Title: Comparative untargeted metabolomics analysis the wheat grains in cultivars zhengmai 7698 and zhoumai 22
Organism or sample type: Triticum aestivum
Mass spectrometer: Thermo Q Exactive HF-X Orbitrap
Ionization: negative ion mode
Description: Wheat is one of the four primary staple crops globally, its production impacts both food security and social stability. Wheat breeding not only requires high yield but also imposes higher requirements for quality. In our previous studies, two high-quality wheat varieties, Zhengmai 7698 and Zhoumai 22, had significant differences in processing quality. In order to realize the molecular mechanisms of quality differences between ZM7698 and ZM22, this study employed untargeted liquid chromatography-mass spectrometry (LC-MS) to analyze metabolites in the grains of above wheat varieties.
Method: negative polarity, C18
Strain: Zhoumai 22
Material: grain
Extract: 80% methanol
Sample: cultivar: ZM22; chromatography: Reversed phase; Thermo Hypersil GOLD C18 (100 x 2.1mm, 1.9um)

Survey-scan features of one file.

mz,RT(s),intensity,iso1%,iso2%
457.1798,583,2.8e6,24,-
593.1547,583,2.3e6,26,-
389.1923,583,2.0e6,-,-
729.1299,583,1.6e6,-,-
797.1187,583,1.4e6,-,-
818.5557,583,1.3e6,57,-
407.1878,583,1.3e6,-,-
707.2647,584,4.0e6,34,-
817.5145,584,1.3e6,-,-
447.2520,584,5.8e6,25,-
775.2521,584,3.4e6,36,-
927.5231,584,2.2e6,54,36
661.1425,584,2.1e6,-,-
843.2399,584,2.0e6,36,-
597.3051,585,6.2e6,31,-
850.4838,585,3.0e6,46,18
969.4942,585,2.6e6,-,-
918.4707,585,2.1e6,54,-
1037.4825,585,1.8e6,57,46
714.5369,585,1.4e6,-,-
437.1925,586,2.0e6,-,-
505.1802,586,1.6e6,-,-
455.2809,586,1.7e6,-,-
890.5413,586,1.5e6,52,-
369.2048,587,9.0e6,24,-
370.2963,587,3.0e6,-,-
687.1764,587,2.1e6,31,-
395.2204,587,6.7e6,26,-
551.2011,587,4.3e6,27,-
619.1883,587,3.5e6,28,-
770.3101,587,1.8e6,-,-
755.1633,587,1.7e6,-,-
838.2964,587,1.4e6,-,-
823.1513,587,1.3e6,-,-
634.3343,588,5.7e6,32,-
353.2484,588,2.4e6,-,-
318.9521,588,1.7e6,-,-
620.2517,588,1.7e6,-,-
891.1970,588,1.4e6,-,-
121.0284,589,6.3e6,-,-
446.9061,589,6.1e6,-,-
702.3219,589,3.4e6,26,-
458.3000,589,2.3e6,-,-
631.4947,589,2.1e6,-,-
662.4039,589,1.7e6,-,-
386.9399,589,1.5e6,-,-
385.9388,589,3.9e6,36,-
471.3119,589,3.7e6,40,-
583.4945,589,2.4e6,-,-
510.8816,589,2.3e6,-,-
786.8432,589,2.2e6,-,-
221.7106,589,2.2e6,-,-
352.2857,589,2.0e6,-,-
630.3781,589,2.0e6,-,-
494.9113,589,1.3e6,-,-
441.3009,590,6.9e6,39,-
281.2485,590,4.9e6,20,40
650.8686,590,4.8e6,19,-
367.2637,590,2.6e6,27,-
1004.6222,590,2.4e6,57,-
936.5744,590,2.3e6,44,-
227.2013,590,2.0e6,-,-
646.8570,590,1.9e6,-,-
460.3036,590,1.8e6,-,-
365.2463,590,9.6e6,28,36
459.3120,590,8.9e6,22,-
816.6213,590,6.7e6,46,-
582.8810,590,6.2e6,18,-
271.2279,590,5.7e6,18,-
337.3113,590,5.6e6,25,-
697.4822,590,4.8e6,43,-
860.8478,590,4.7e6,-,-
317.9512,590,4.6e6,-,-
381.3374,590,4.4e6,22,-
734.4776,590,4.1e6,40,-
712.4935,590,4.0e6,44,-
1007.7333,590,3.0e6,-,-
928.8358,590,2.7e6,-,-
299.2591,590,2.4e6,-,-
589.4263,590,2.2e6,39,-
833.5929,590,2.0e6,-,-
429.3376,590,1.5e6,-,-
1004.7585,590,1.3e6,-,-
977.7417,591,7.7e6,31,-
265.1479,591,5.2e6,-,-
152.9948,591,5.0e6,-,-
742.5397,591,4.2e6,45,-
772.6220,591,2.2e6,-,-
459.3481,591,2.2e6,-,-
495.3098,591,2.1e6,-,-
438.2986,591,2.1e6,-,-
770.4995,591,2.0e6,47,-
1354.8654,591,1.9e6,62,57
744.5532,591,1.6e6,-,-
412.1929,591,1.6e6,-,-
299.0263,591,1.5e6,-,-
477.2239,591,4.8e6,24,-
283.2644,591,2.6e6,-,-
326.2694,591,2.4e6,-,-
303.2003,591,2.0e6,-,-
